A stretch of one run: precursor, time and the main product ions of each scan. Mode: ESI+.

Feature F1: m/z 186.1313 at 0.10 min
  [57.0708, 4]
  [61.0112, 12]
  [62.9905, 4]
  [75.0269, 13]
  [77.0061, 8]
  [79.0217, 38]
  [81.0009, 10]
  [84.9603, 3]
  [93.0372, 47]
  [95.0164, 29]
  [96.9957, 6]
  [107.0528, 10]
  [121.0685, 6]
  [145.1044, 21]
  [163.0183, 4]
  [163.1151, 100]
  [181.1255, 4]
  [186.1309, 5]

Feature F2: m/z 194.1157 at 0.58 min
  [56.9810, 4]
  [58.0661, 5]
  [82.9340, 7]
  [92.9657, 5]
  [124.0397, 10]
  [134.0689, 5]
  [135.0444, 21]
  [141.9707, 20]
  [142.9781, 23]
  [152.9630, 8]
  [170.9737, 29]
  [194.1161, 100]

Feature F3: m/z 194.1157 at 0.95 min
  [124.0399, 5]
  [135.0442, 15]
  [141.9706, 18]
  [142.9782, 18]
  [149.0604, 6]
  [170.9733, 27]
  [179.9329, 6]
  [194.1166, 100]

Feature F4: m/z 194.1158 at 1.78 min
  [58.0661, 8]
  [62.9853, 4]
  [135.0444, 15]
  [141.9707, 8]
  [142.9785, 15]
  [163.1384, 4]
  [170.9736, 25]
  [194.1162, 100]

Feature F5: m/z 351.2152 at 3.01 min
  [193.8778, 7]
  [263.1605, 6]
  [333.2046, 10]
  [351.2144, 100]

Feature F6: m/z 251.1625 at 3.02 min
  [57.0707, 9]
  [59.0503, 16]
  [71.0503, 6]
  [72.0279, 5]
  [81.0345, 9]
  [81.0710, 7]
  [95.0500, 12]
  [107.0859, 11]
  [121.1018, 8]
  [123.0808, 12]
  [145.1018, 7]
  [159.1178, 8]
  [171.0686, 5]
  [175.1132, 8]
  [193.0847, 9]
  [210.9874, 5]
  [233.1544, 12]
  [251.1621, 100]

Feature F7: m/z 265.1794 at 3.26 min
  [59.0500, 15]
  [71.0498, 8]
  [81.0345, 9]
  [81.0706, 16]
  [83.0497, 8]
  [93.0707, 9]
  [95.0494, 11]
  [95.0863, 13]
  [107.0859, 8]
  [109.0653, 8]
  [109.1018, 10]
  [123.0806, 15]
  [131.0857, 9]
  [133.1017, 8]
  [149.0960, 8]
  [159.1175, 8]
  [247.1693, 19]
  [265.1781, 100]

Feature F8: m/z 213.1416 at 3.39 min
  [109.1016, 1]
  [109.9353, 1]
  [129.0480, 17]
  [131.0272, 5]
  [145.0428, 33]
  [147.0219, 2]
  [179.0999, 4]
  [195.1313, 18]
  [197.1114, 7]
  [197.1263, 1]
  [213.1419, 100]

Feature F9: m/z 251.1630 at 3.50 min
  [59.0500, 5]
  [81.0342, 11]
  [81.0707, 6]
  [95.0498, 6]
  [95.0863, 7]
  [123.0814, 6]
  [135.0813, 6]
  [147.1165, 6]
  [173.1323, 6]
  [175.1111, 6]
  [233.1540, 9]
  [236.8062, 5]
  [251.1617, 100]

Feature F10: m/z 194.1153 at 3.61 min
  [58.0660, 6]
  [90.8842, 3]
  [111.0936, 3]
  [135.0446, 16]
  [141.9705, 9]
  [142.9783, 8]
  [170.9735, 15]
  [171.0333, 5]
  [189.0432, 4]
  [194.1157, 100]

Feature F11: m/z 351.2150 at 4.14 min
  [91.9042, 3]
  [101.0600, 21]
  [101.0729, 3]
  [125.0216, 5]
  [150.0651, 4]
  [207.0989, 5]
  [207.1352, 4]
  [221.1134, 3]
  [249.1462, 5]
  [263.1620, 20]
  [333.2031, 12]
  [343.0743, 4]
  [351.2137, 100]

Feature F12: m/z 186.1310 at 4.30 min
  [61.0112, 16]
  [62.9907, 6]
  [75.0268, 19]
  [77.0064, 9]
  [79.0217, 49]
  [81.0012, 7]
  [81.0703, 3]
  [83.0863, 5]
  [84.9606, 4]
  [93.0372, 47]
  [95.0164, 32]
  [96.9958, 6]
  [107.0529, 10]
  [145.1044, 24]
  [150.1365, 3]
  [163.1150, 100]
  [181.1265, 5]
  [186.1323, 3]

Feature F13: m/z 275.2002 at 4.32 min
  [81.0706, 19]
  [93.0707, 9]
  [95.0495, 14]
  [95.0863, 15]
  [99.0448, 8]
  [107.0864, 11]
  [123.1170, 10]
  [133.1015, 15]
  [145.1019, 10]
  [149.0964, 12]
  [161.0958, 20]
  [173.1330, 10]
  [175.1116, 18]
  [215.1793, 16]
  [217.1589, 21]
  [257.1535, 8]
  [257.1892, 22]
  [275.1997, 100]

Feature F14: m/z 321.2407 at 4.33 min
  [51.9236, 1]
  [61.0630, 1]
  [66.9436, 2]
  [67.9740, 2]
  [126.0641, 1]
  [147.1179, 2]
  [321.2414, 100]

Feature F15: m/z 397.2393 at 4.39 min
  [71.0170, 3]
  [94.9403, 3]
  [100.0679, 4]
  [101.1059, 4]
  [120.1106, 5]
  [236.1225, 4]
  [238.8835, 4]
  [303.2299, 5]
  [349.2378, 4]
  [379.2258, 18]
  [379.3131, 11]
  [397.2384, 100]

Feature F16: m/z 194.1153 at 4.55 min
  [56.9655, 4]
  [58.9614, 4]
  [69.9862, 3]
  [74.0974, 4]
  [131.1220, 4]
  [135.0443, 19]
  [141.9703, 8]
  [142.9779, 5]
  [166.0865, 6]
  [170.9731, 25]
  [171.0147, 5]
  [171.0333, 6]
  [189.0438, 10]
  [194.1159, 100]

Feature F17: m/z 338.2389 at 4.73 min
  [57.0347, 3]
  [57.0709, 3]
  [69.0709, 5]
  [70.9172, 3]
  [72.0686, 3]
  [77.0245, 3]
  [80.9490, 3]
  [92.9572, 3]
  [98.1252, 3]
  [125.0213, 7]
  [171.1387, 11]
  [221.1837, 4]
  [228.2483, 4]
  [250.1869, 7]
  [320.2278, 13]
  [338.2373, 100]

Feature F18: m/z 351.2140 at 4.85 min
  [93.0320, 7]
  [121.0630, 8]
  [177.0892, 9]
  [195.0625, 11]
  [223.0921, 10]
  [249.1093, 11]
  [263.1620, 35]
  [333.2050, 15]
  [351.2141, 100]

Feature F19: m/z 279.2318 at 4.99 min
  [57.0707, 21]
  [67.0549, 20]
  [71.0500, 14]
  [71.0863, 16]
  [81.0342, 16]
  [81.0705, 42]
  [83.0862, 11]
  [93.0704, 12]
  [95.0497, 66]
  [95.0861, 46]
  [109.0651, 16]
  [109.1015, 19]
  [121.1015, 15]
  [135.1169, 14]
  [219.0571, 15]
  [221.1904, 27]
  [261.2219, 17]
  [279.2357, 100]

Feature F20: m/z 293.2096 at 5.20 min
  [60.9218, 4]
  [91.0549, 4]
  [95.0499, 13]
  [119.0862, 4]
  [165.0909, 5]
  [179.1437, 5]
  [222.2837, 5]
  [275.2001, 4]
  [293.2094, 100]

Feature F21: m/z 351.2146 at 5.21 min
  [93.0320, 10]
  [125.0212, 10]
  [139.0374, 5]
  [149.0575, 11]
  [179.0681, 7]
  [181.0460, 5]
  [193.0835, 6]
  [195.0630, 11]
  [207.0994, 8]
  [209.0786, 10]
  [223.0946, 10]
  [223.8132, 5]
  [235.0948, 10]
  [249.1098, 10]
  [263.1375, 6]
  [263.1623, 38]
  [333.2029, 14]
  [351.2137, 100]

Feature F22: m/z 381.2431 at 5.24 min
  [68.0221, 3]
  [82.0831, 3]
  [129.0484, 3]
  [136.9323, 3]
  [145.0430, 5]
  [155.0154, 3]
  [381.2449, 100]

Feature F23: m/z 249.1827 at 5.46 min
  [67.0550, 5]
  [81.0705, 11]
  [95.0493, 5]
  [95.0860, 13]
  [109.1013, 8]
  [164.8036, 4]
  [249.1829, 100]

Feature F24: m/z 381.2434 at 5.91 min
  [115.9096, 7]
  [117.1221, 6]
  [145.0428, 9]
  [186.8146, 7]
  [381.2451, 100]

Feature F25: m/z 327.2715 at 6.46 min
  [57.0708, 2]
  [67.0550, 3]
  [69.0707, 4]
  [74.0608, 2]
  [77.0060, 19]
  [81.0706, 3]
  [83.0863, 4]
  [95.0165, 100]
  [95.0860, 3]
  [97.1017, 3]
  [109.1018, 2]
  [111.1173, 2]
  [113.0266, 2]
  [117.0372, 6]
  [123.1172, 1]
  [131.0527, 2]
  [309.2612, 3]
  [327.2742, 31]

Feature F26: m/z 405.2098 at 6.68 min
  [51.9548, 5]
  [69.0709, 15]
  [71.0866, 12]
  [82.0626, 7]
  [191.9612, 7]
  [201.1109, 8]
  [303.0160, 8]
  [345.1892, 15]
  [375.1997, 20]
  [405.2081, 100]

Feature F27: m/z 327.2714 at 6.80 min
  [57.0708, 2]
  [69.0706, 2]
  [71.0862, 2]
  [74.0608, 3]
  [77.0061, 33]
  [81.0705, 5]
  [83.0862, 4]
  [95.0165, 100]
  [95.0861, 5]
  [97.1018, 3]
  [109.0322, 2]
  [109.1018, 3]
  [111.1182, 2]
  [117.0368, 6]
  [327.2716, 49]

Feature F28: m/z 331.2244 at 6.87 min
  [62.9827, 5]
  [81.0708, 3]
  [153.0039, 5]
  [154.0030, 3]
  [155.0196, 4]
  [156.0189, 3]
  [171.0142, 23]
  [172.0135, 12]
  [239.1131, 7]
  [240.1150, 9]
  [308.2131, 9]
  [331.2247, 100]

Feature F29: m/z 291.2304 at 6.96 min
  [95.0856, 8]
  [109.0653, 15]
  [123.0243, 7]
  [173.0113, 20]
  [263.2363, 11]
  [291.2301, 100]

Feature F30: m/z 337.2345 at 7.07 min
  [69.0457, 5]
  [125.0211, 100]
  [139.0366, 72]
  [141.9416, 4]
  [179.0679, 27]
  [195.1498, 4]
  [315.7455, 5]
  [337.2321, 28]

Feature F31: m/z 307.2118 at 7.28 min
  [111.8437, 5]
  [137.0087, 9]
  [153.0034, 31]
  [155.0190, 20]
  [171.0141, 100]
  [221.1025, 6]
  [239.1128, 42]
  [307.2114, 15]

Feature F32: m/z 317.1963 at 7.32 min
  [137.0086, 3]
  [151.0249, 5]
  [153.0031, 14]
  [155.0191, 10]
  [167.0192, 33]
  [169.0347, 14]
  [171.0140, 40]
  [183.0506, 3]
  [185.0298, 100]
  [203.0921, 4]
  [221.1032, 5]
  [239.1133, 3]
  [317.1965, 96]

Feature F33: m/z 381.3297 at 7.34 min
  [129.0481, 15]
  [131.0269, 3]
  [145.0428, 21]
  [258.9311, 2]
  [347.2871, 3]
  [363.3182, 6]
  [365.2989, 4]
  [381.3300, 100]

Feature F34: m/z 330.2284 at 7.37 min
  [129.0187, 2]
  [130.0219, 1]
  [137.0086, 3]
  [153.0035, 26]
  [155.0191, 17]
  [157.0131, 1]
  [171.0141, 100]
  [172.9935, 1]
  [173.0185, 1]
  [221.1026, 10]
  [223.1181, 5]
  [239.1131, 46]
  [289.2017, 5]
  [307.2120, 24]

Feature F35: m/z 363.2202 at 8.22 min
  [57.0708, 6]
  [90.9772, 30]
  [149.0232, 6]
  [158.9641, 17]
  [192.9814, 2]
  [197.0123, 6]
  [211.0273, 27]
  [213.0072, 19]
  [214.9857, 6]
  [226.9512, 4]
  [227.0224, 95]
  [229.0015, 100]
  [230.9815, 3]
  [245.0319, 2]
  [247.0124, 16]
  [281.1062, 10]
  [297.1004, 8]
  [363.2196, 49]

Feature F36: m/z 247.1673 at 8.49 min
  [57.0708, 16]
  [124.0872, 100]
  [148.0871, 3]
  [149.0236, 17]
  [165.1134, 2]
  [189.1135, 2]
  [206.1402, 1]
  [247.1666, 2]

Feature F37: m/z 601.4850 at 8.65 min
  [121.1025, 6]
  [155.1858, 5]
  [197.0123, 16]
  [213.0069, 20]
  [214.9862, 44]
  [229.0015, 100]
  [230.9809, 18]
  [232.9968, 15]
  [247.0121, 20]
  [248.9923, 7]
  [267.0904, 7]
  [283.0872, 6]
  [297.9179, 5]
  [298.0235, 5]
  [299.0800, 5]
  [399.0415, 5]
  [597.3542, 6]
  [601.4872, 6]

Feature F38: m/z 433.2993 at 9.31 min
  [57.0710, 4]
  [71.0866, 9]
  [85.1020, 9]
  [197.0123, 10]
  [198.9913, 7]
  [213.0058, 18]
  [214.9860, 42]
  [229.0015, 100]
  [230.9817, 11]
  [232.9959, 8]
  [247.0110, 17]
  [248.9924, 8]
  [267.0918, 7]
  [281.1059, 13]
  [283.0862, 13]
  [297.1035, 9]
  [299.0808, 10]
  [433.2974, 35]

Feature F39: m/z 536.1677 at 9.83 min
  [67.0353, 4]
  [73.0477, 10]
  [81.9638, 4]
  [85.9602, 4]
  [91.0579, 30]
  [149.0454, 24]
  [167.0555, 44]
  [225.0428, 7]
  [239.0947, 11]
  [281.0512, 18]
  [283.0303, 8]
  [299.0619, 100]
  [344.9773, 7]
  [359.0284, 5]
  [430.1862, 5]

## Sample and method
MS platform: Q Exactive
Sample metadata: dose: 10 ug/ml
Study: samples run for paper
MassIVE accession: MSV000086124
